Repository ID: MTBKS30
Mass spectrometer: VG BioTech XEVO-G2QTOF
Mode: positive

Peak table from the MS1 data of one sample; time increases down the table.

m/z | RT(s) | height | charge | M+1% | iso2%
171.988 | 303 | 2.0e2 | - | - | -
442.735 | 303 | 2.0e2 | - | - | -
102.014 | 303 | 1.7e2 | - | - | -
149.930 | 303 | 1.6e2 | - | - | -
586.235 | 303 | 1.5e2 | - | - | -
90.505 | 303 | 1.1e2 | - | - | -
627.179 | 303 | 3.7e2 | - | - | -
153.125 | 303 | 1.9e2 | - | - | -
111.523 | 303 | 1.8e2 | - | - | -
141.956 | 303 | 1.5e2 | - | - | -
765.155 | 303 | 1.5e2 | - | - | -
191.140 | 303 | 1.2e2 | - | - | -
130.008 | 304 | 1.9e2 | - | - | -
547.208 | 304 | 1.6e2 | - | - | -
179.106 | 304 | 1.2e2 | - | - | -
546.217 | 305 | 3.6e2 | - | - | -
1151.346 | 305 | 3.0e2 | - | - | -
745.156 | 305 | 1.4e2 | - | - | -
761.139 | 306 | 3.3e2 | - | - | -
441.299 | 306 | 3.1e2 | - | - | -
720.118 | 306 | 1.7e2 | - | - | -
188.955 | 306 | 1.6e2 | - | - | -
809.074 | 306 | 1.1e2 | - | - | -
497.201 | 306 | 1.1e2 | - | - | -
763.134 | 307 | 3.2e2 | - | - | -
610.143 | 307 | 2.8e2 | - | - | -
158.003 | 309 | 3.3e2 | - | - | -
254.154 | 309 | 2.6e2 | - | - | -
171.153 | 309 | 1.2e2 | - | - | -
223.989 | 309 | 1.1e2 | - | - | -
643.179 | 312 | 2.6e2 | - | - | -
763.147 | 312 | 2.5e2 | - | - | -
590.129 | 312 | 2.2e2 | - | - | -
1116.305 | 312 | 1.2e2 | - | - | -
642.214 | 313 | 2.3e2 | - | - | -
511.179 | 314 | 3.3e2 | - | - | -
155.107 | 314 | 2.4e2 | - | - | -
463.170 | 314 | 1.9e2 | - | - | -
761.152 | 314 | 1.6e2 | - | - | -
225.151 | 314 | 1.3e2 | - | - | -
195.135 | 314 | 1.2e2 | - | - | -
527.201 | 315 | 1.8e2 | - | - | -
139.112 | 315 | 1.6e2 | - | - | -
139.985 | 316 | 1.2e2 | - | - | -
1017.370 | 316 | 3.5e2 | - | - | -
171.147 | 316 | 1.4e2 | - | - | -
182.984 | 316 | 1.3e2 | - | - | -
186.955 | 317 | 2.7e2 | - | - | -
818.307 | 317 | 1.6e2 | - | - | -
704.124 | 319 | 2.6e2 | - | - | -
449.201 | 319 | 2.2e2 | - | - | -
279.100 | 319 | 1.2e2 | - | - | -
1120.363 | 320 | 3.9e2 | - | - | -
573.153 | 320 | 3.0e2 | - | - | -
749.121 | 320 | 3.0e2 | - | - | -
663.091 | 320 | 1.2e2 | - | - | -
175.149 | 320 | 1.1e2 | - | - | -
747.140 | 321 | 3.5e2 | 1 | 28 | -
435.250 | 321 | 3.0e2 | - | - | -
513.214 | 321 | 2.1e2 | - | - | -
750.142 | 321 | 1.8e2 | - | - | -
163.041 | 321 | 1.7e2 | - | - | -
1021.369 | 321 | 1.4e2 | - | - | -
703.093 | 321 | 1.1e2 | - | - | -
459.314 | 322 | 2.3e2 | - | - | -
721.121 | 322 | 1.6e2 | - | - | -
626.186 | 322 | 1.6e2 | - | - | -
190.959 | 322 | 1.2e2 | - | - | -
153.124 | 323 | 1.4e2 | - | - | -
149.132 | 324 | 1.9e2 | - | - | -
363.102 | 324 | 1.2e2 | - | - | -
153.131 | 325 | 1.8e2 | - | - | -
549.217 | 325 | 2.8e2 | - | - | -
167.146 | 325 | 2.2e2 | - | - | -
199.985 | 325 | 1.8e2 | - | - | -
130.008 | 325 | 1.7e2 | - | - | -
154.991 | 325 | 1.5e2 | - | - | -
139.988 | 327 | 1.7e2 | - | - | -
182.985 | 327 | 1.2e2 | - | - | -
396.197 | 327 | 1.7e2 | - | - | -
310.193 | 327 | 1.1e2 | - | - | -
366.019 | 327 | 2.5e2 | - | - | -
387.275 | 327 | 1.1e2 | - | - | -
467.260 | 328 | 3.9e2 | - | - | -
158.002 | 328 | 3.7e2 | - | - | -
487.196 | 328 | 3.2e2 | - | - | -
184.985 | 328 | 2.2e2 | - | - | -
580.205 | 328 | 1.4e2 | - | - | -
163.037 | 328 | 2.2e2 | - | - | -
366.028 | 328 | 1.9e2 | - | - | -
467.276 | 328 | 1.6e2 | - | - | -
130.012 | 328 | 1.2e2 | - | - | -
112.018 | 329 | 3.0e2 | - | - | -
491.166 | 329 | 2.0e2 | - | - | -
171.150 | 330 | 1.7e2 | - | - | -
720.108 | 330 | 1.6e2 | - | - | -
762.137 | 330 | 1.1e2 | - | - | -
499.228 | 330 | 1.6e2 | - | - | -
137.095 | 330 | 1.5e2 | - | - | -
195.137 | 330 | 1.2e2 | - | - | -
809.087 | 331 | 1.5e2 | - | - | -
761.106 | 331 | 1.5e2 | - | - | -
211.170 | 333 | 1.4e2 | - | - | -
225.151 | 333 | 1.4e2 | - | - | -
481.180 | 335 | 2.2e2 | - | - | -
481.191 | 336 | 1.3e2 | - | - | -
466.200 | 337 | 3.3e2 | - | - | -
723.349 | 337 | 1.8e2 | - | - | -
737.117 | 337 | 1.7e2 | - | - | -
169.122 | 337 | 1.4e2 | - | - | -
530.229 | 337 | 1.3e2 | - | - | -
334.101 | 337 | 1.2e2 | - | - | -
579.178 | 338 | 3.7e2 | - | - | -
190.958 | 338 | 1.7e2 | - | - | -
110.022 | 338 | 1.4e2 | - | - | -
223.990 | 338 | 1.5e2 | - | - | -
199.131 | 338 | 1.1e2 | - | - | -
580.192 | 338 | 3.3e2 | - | - | -
153.127 | 338 | 1.6e2 | - | - | -
608.132 | 338 | 1.3e2 | - | - | -
141.984 | 338 | 1.3e2 | - | - | -
139.989 | 338 | 1.3e2 | - | - | -
171.988 | 338 | 1.1e2 | - | - | -
1290.499 | 339 | 2.0e2 | - | - | -
157.125 | 339 | 1.5e2 | - | - | -
188.956 | 339 | 2.2e2 | - | - | -
149.932 | 339 | 1.7e2 | - | - | -
182.983 | 339 | 1.4e2 | - | - | -
128.950 | 339 | 3.1e2 | - | - | -
1289.827 | 339 | 2.7e2 | - | - | -
580.182 | 339 | 2.4e2 | - | - | -
675.227 | 339 | 2.3e2 | - | - | -
139.112 | 340 | 3.2e2 | - | - | -
186.955 | 340 | 2.3e2 | - | - | -
1290.173 | 340 | 1.7e2 | - | - | -
186.979 | 340 | 1.4e2 | - | - | -
567.232 | 340 | 1.4e2 | - | - | -
184.991 | 340 | 1.2e2 | - | - | -
209.152 | 340 | 1.5e2 | - | - | -
1290.146 | 340 | 1.4e2 | 1 | 101 | -
1289.499 | 340 | 3.6e2 | - | - | -
188.198 | 340 | 2.1e2 | - | - | -
183.136 | 340 | 1.9e2 | - | - | -
267.196 | 340 | 1.2e2 | - | - | -
121.102 | 340 | 1.1e2 | - | - | -
143.039 | 340 | 1.2e2 | - | - | -
499.209 | 340 | 1.2e2 | - | - | -
626.169 | 341 | 2.0e2 | - | - | -
265.180 | 341 | 1.3e2 | - | - | -
311.572 | 341 | 2.9e2 | 2 | 42 | -
481.187 | 341 | 2.7e2 | - | - | -
1289.845 | 341 | 2.4e2 | - | - | -
163.039 | 341 | 2.0e2 | - | - | -
465.195 | 341 | 1.7e2 | - | - | -
626.145 | 341 | 1.2e2 | - | - | -
154.990 | 341 | 1.2e2 | - | - | -
334.084 | 342 | 1.6e2 | - | - | -
572.244 | 342 | 1.5e2 | - | - | -
589.138 | 342 | 1.4e2 | - | - | -
464.172 | 342 | 1.4e2 | - | - | -
618.298 | 342 | 1.2e2 | - | - | -
595.179 | 344 | 3.3e2 | - | - | -
549.227 | 344 | 3.2e2 | - | - | -
546.241 | 344 | 2.9e2 | - | - | -
155.106 | 344 | 1.1e2 | - | - | -
129.016 | 345 | 1.3e2 | - | - | -
325.086 | 345 | 2.8e2 | - | - | -
595.188 | 345 | 1.6e2 | - | - | -
483.235 | 346 | 3.5e2 | - | - | -
565.204 | 346 | 2.2e2 | - | - | -
141.958 | 346 | 1.1e2 | - | - | -
606.238 | 346 | 3.1e2 | - | - | -
157.120 | 346 | 2.4e2 | - | - | -
130.963 | 346 | 2.0e2 | - | - | -
141.984 | 346 | 1.5e2 | - | - | -
147.931 | 346 | 2.1e2 | - | - | -
199.985 | 346 | 1.8e2 | - | - | -
690.210 | 346 | 1.7e2 | - | - | -
567.154 | 346 | 1.1e2 | - | - | -
153.128 | 347 | 1.6e2 | - | - | -
505.203 | 347 | 1.4e2 | - | - | -
149.931 | 347 | 1.7e2 | - | - | -
691.218 | 347 | 1.4e2 | - | - | -
607.245 | 347 | 1.2e2 | - | - | -
130.966 | 347 | 3.3e2 | - | - | -
169.978 | 347 | 3.2e2 | - | - | -
690.225 | 347 | 3.1e2 | - | - | -
130.007 | 347 | 2.2e2 | - | - | -
190.955 | 347 | 1.8e2 | - | - | -
148.061 | 347 | 1.3e2 | - | - | -
606.226 | 348 | 2.4e2 | - | - | -
156.992 | 348 | 1.7e2 | - | - | -
199.989 | 348 | 1.6e2 | - | - | -
483.242 | 348 | 1.4e2 | - | - | -
188.962 | 348 | 1.3e2 | - | - | -
188.957 | 348 | 2.2e2 | - | - | -
503.191 | 348 | 1.5e2 | - | - | -
599.194 | 348 | 2.8e2 | - | - | -
182.985 | 348 | 2.1e2 | - | - | -
154.991 | 348 | 1.5e2 | - | - | -
182.963 | 348 | 1.2e2 | - | - | -
184.984 | 349 | 2.6e2 | - | - | -
209.154 | 349 | 1.9e2 | - | - | -
112.519 | 349 | 1.6e2 | - | - | -
171.994 | 349 | 2.8e2 | - | - | -
527.183 | 349 | 2.3e2 | - | - | -
211.131 | 349 | 2.0e2 | - | - | -
153.132 | 349 | 1.6e2 | - | - | -
89.508 | 349 | 1.5e2 | - | - | -
139.987 | 350 | 2.4e2 | - | - | -
186.953 | 350 | 3.7e2 | - | - | -
147.932 | 350 | 1.8e2 | - | - | -
674.228 | 350 | 1.6e2 | - | - | -
581.211 | 350 | 1.5e2 | - | - | -
153.125 | 350 | 1.4e2 | - | - | -
648.282 | 351 | 1.9e2 | - | - | -
169.086 | 351 | 1.1e2 | - | - | -
748.151 | 353 | 3.3e2 | - | - | -
552.223 | 353 | 1.7e2 | - | - | -
745.143 | 354 | 3.2e2 | - | - | -
513.199 | 354 | 2.7e2 | - | - | -
651.176 | 354 | 2.5e2 | - | - | -
746.134 | 354 | 1.3e2 | - | - | -
720.148 | 354 | 1.2e2 | - | - | -
591.146 | 355 | 2.6e2 | - | - | -
528.214 | 355 | 2.5e2 | - | - | -
501.219 | 355 | 1.8e2 | - | - | -
1234.345 | 355 | 1.5e2 | - | - | -
465.183 | 355 | 1.2e2 | - | - | -
661.403 | 357 | 1.5e2 | - | - | -
644.375 | 357 | 1.3e2 | - | - | -
171.135 | 357 | 1.2e2 | - | - | -
749.111 | 358 | 2.6e2 | - | - | -
410.207 | 358 | 1.3e2 | - | - | -
389.195 | 358 | 1.2e2 | - | - | -
600.302 | 358 | 2.3e2 | - | - | -
777.369 | 360 | 2.8e2 | - | - | -
545.182 | 360 | 2.0e2 | - | - | -
182.985 | 360 | 1.6e2 | - | - | -
163.035 | 361 | 2.0e2 | - | - | -
186.954 | 361 | 2.3e2 | - | - | -
130.009 | 361 | 1.6e2 | - | - | -
153.126 | 361 | 1.4e2 | - | - | -
550.209 | 362 | 3.8e2 | - | - | -
302.562 | 362 | 2.4e2 | - | - | -
611.272 | 362 | 2.0e2 | - | - | -
232.668 | 362 | 1.9e2 | - | - | -
223.990 | 362 | 1.6e2 | - | - | -
573.234 | 362 | 1.2e2 | - | - | -
526.202 | 363 | 3.0e2 | - | - | -
573.256 | 363 | 2.6e2 | - | - | -
527.204 | 363 | 1.8e2 | - | - | -
304.065 | 363 | 1.7e2 | - | - | -
570.229 | 363 | 1.7e2 | - | - | -
1091.328 | 363 | 1.7e2 | - | - | -
211.139 | 363 | 1.6e2 | - | - | -
89.502 | 363 | 1.2e2 | - | - | -
211.129 | 363 | 3.2e2 | - | - | -
483.223 | 363 | 3.0e2 | - | - | -
169.123 | 363 | 2.3e2 | - | - | -
186.981 | 363 | 1.4e2 | - | - | -
304.567 | 363 | 1.4e2 | - | - | -
193.122 | 364 | 2.3e2 | - | - | -
302.568 | 364 | 2.1e2 | - | - | -
546.238 | 364 | 1.2e2 | - | - | -
526.211 | 365 | 2.0e2 | - | - | -
171.154 | 365 | 1.2e2 | - | - | -
186.957 | 365 | 3.0e2 | - | - | -
90.508 | 365 | 1.6e2 | - | - | -
606.232 | 365 | 1.5e2 | - | - | -
492.181 | 365 | 2.4e2 | - | - | -
389.195 | 365 | 1.4e2 | - | - | -
199.984 | 365 | 1.3e2 | - | - | -
503.214 | 365 | 1.2e2 | - | - | -
483.195 | 366 | 2.8e2 | - | - | -
563.214 | 366 | 1.9e2 | - | - | -
190.958 | 366 | 1.6e2 | - | - | -
139.112 | 366 | 2.0e2 | - | - | -
143.042 | 366 | 1.8e2 | - | - | -
295.233 | 366 | 1.5e2 | - | - | -
610.165 | 367 | 1.7e2 | - | - | -
188.959 | 367 | 1.4e2 | - | - | -
110.520 | 367 | 1.4e2 | - | - | -
163.039 | 367 | 1.3e2 | - | - | -
156.990 | 367 | 1.2e2 | - | - | -
389.188 | 367 | 2.7e2 | - | - | -
491.179 | 367 | 1.7e2 | - | - | -
389.697 | 367 | 1.6e2 | - | - | -
149.928 | 367 | 1.5e2 | - | - | -
483.234 | 367 | 2.0e2 | - | - | -
527.200 | 367 | 1.4e2 | - | - | -
186.987 | 367 | 1.4e2 | - | - | -
137.131 | 367 | 1.2e2 | - | - | -
609.154 | 367 | 3.1e2 | - | - | -
154.989 | 367 | 2.1e2 | - | - | -
89.507 | 367 | 1.6e2 | - | - | -
128.950 | 369 | 3.5e2 | - | - | -
153.130 | 369 | 2.5e2 | - | - | -
295.226 | 369 | 1.7e2 | - | - | -
610.180 | 369 | 1.2e2 | - | - | -
195.992 | 369 | 1.3e2 | - | - | -
184.983 | 369 | 2.9e2 | - | - | -
182.986 | 369 | 2.3e2 | - | - | -
188.956 | 369 | 2.3e2 | - | - | -
199.988 | 369 | 2.0e2 | - | - | -
130.970 | 369 | 1.7e2 | - | - | -
171.136 | 369 | 1.3e2 | - | - | -
171.142 | 370 | 2.1e2 | - | - | -
182.960 | 370 | 1.2e2 | - | - | -
515.232 | 370 | 2.2e2 | - | - | -
510.186 | 370 | 1.4e2 | - | - | -
184.987 | 370 | 3.0e2 | - | - | -
560.284 | 370 | 2.2e2 | - | - | -
112.519 | 370 | 1.6e2 | - | - | -
90.504 | 370 | 2.0e2 | - | - | -
195.996 | 370 | 1.6e2 | - | - | -
483.202 | 370 | 1.3e2 | - | - | -
223.169 | 370 | 1.2e2 | - | - | -
165.987 | 370 | 1.1e2 | - | - | -
498.213 | 371 | 2.1e2 | - | - | -
163.035 | 371 | 1.7e2 | - | - | -
133.102 | 371 | 1.7e2 | - | - | -
186.955 | 371 | 3.4e2 | - | - | -
532.255 | 371 | 2.9e2 | 1 | 27 | -
153.125 | 371 | 2.5e2 | - | - | -
149.929 | 371 | 2.2e2 | - | - | -
634.312 | 371 | 1.6e2 | - | - | -
154.992 | 372 | 1.9e2 | - | - | -
560.273 | 372 | 1.4e2 | - | - | -
130.966 | 372 | 3.6e2 | - | - | -
188.957 | 372 | 1.9e2 | - | - | -
113.012 | 372 | 1.2e2 | - | - | -
149.926 | 372 | 1.2e2 | - | - | -
223.987 | 372 | 1.8e2 | - | - | -
135.115 | 372 | 1.7e2 | - | - | -
547.255 | 372 | 1.1e2 | - | - | -
512.216 | 372 | 2.1e2 | - | - | -
141.983 | 372 | 1.9e2 | - | - | -
441.305 | 372 | 1.8e2 | - | - | -
156.990 | 372 | 1.8e2 | - | - | -
139.990 | 373 | 3.2e2 | - | - | -
156.993 | 373 | 1.6e2 | - | - | -
169.976 | 373 | 3.2e2 | - | - | -
186.959 | 373 | 1.9e2 | - | - | -
493.170 | 373 | 1.5e2 | - | - | -
567.162 | 373 | 1.4e2 | - | - | -
112.516 | 373 | 1.3e2 | - | - | -
130.008 | 374 | 3.1e2 | - | - | -
139.987 | 374 | 3.0e2 | - | - | -
609.174 | 374 | 1.9e2 | - | - | -
441.291 | 374 | 1.8e2 | - | - | -
113.965 | 374 | 1.4e2 | - | - | -
154.989 | 374 | 2.0e2 | - | - | -
163.039 | 374 | 2.0e2 | - | - | -
546.219 | 374 | 1.9e2 | - | - | -
199.990 | 374 | 1.4e2 | - | - | -
574.263 | 374 | 1.2e2 | - | - | -
128.952 | 374 | 2.8e2 | - | - | -
171.994 | 374 | 2.5e2 | - | - | -
639.178 | 374 | 2.3e2 | - | - | -
171.145 | 374 | 1.7e2 | - | - | -
400.364 | 374 | 1.2e2 | - | - | -
512.206 | 375 | 3.7e2 | - | - | -
90.507 | 375 | 2.3e2 | - | - | -
547.245 | 375 | 1.8e2 | - | - | -
133.101 | 375 | 1.2e2 | - | - | -
91.504 | 375 | 1.2e2 | - | - | -
676.229 | 375 | 2.5e2 | - | - | -
609.164 | 376 | 1.8e2 | - | - | -
639.165 | 376 | 1.8e2 | - | - | -
579.177 | 376 | 1.7e2 | - | - | -
565.216 | 376 | 1.4e2 | - | - | -
141.960 | 376 | 1.2e2 | - | - | -
89.508 | 376 | 1.1e2 | - | - | -
579.196 | 376 | 1.8e2 | - | - | -
546.238 | 376 | 1.1e2 | - | - | -
169.973 | 376 | 2.5e2 | - | - | -
634.316 | 376 | 1.7e2 | - | - | -
140.993 | 376 | 1.3e2 | - | - | -
113.017 | 376 | 1.3e2 | - | - | -
153.121 | 377 | 1.3e2 | - | - | -
147.932 | 377 | 2.1e2 | - | - | -
149.932 | 377 | 1.7e2 | - | - | -
190.954 | 377 | 1.6e2 | - | - | -
111.521 | 377 | 2.7e2 | - | - | -
171.145 | 377 | 1.6e2 | - | - | -
112.519 | 377 | 1.6e2 | - | - | -
156.988 | 377 | 1.7e2 | - | - | -
223.988 | 377 | 1.3e2 | - | - | -
141.984 | 378 | 1.3e2 | - | - | -
169.120 | 379 | 1.9e2 | - | - | -
186.981 | 379 | 1.3e2 | - | - | -
511.170 | 380 | 1.6e2 | - | - | -
171.150 | 380 | 1.2e2 | - | - | -
184.988 | 381 | 2.6e2 | - | - | -
570.224 | 381 | 2.0e2 | - | - | -
1076.357 | 381 | 1.9e2 | - | - | -
570.249 | 381 | 1.8e2 | - | - | -
571.246 | 381 | 1.5e2 | - | - | -
526.206 | 381 | 3.5e2 | - | - | -
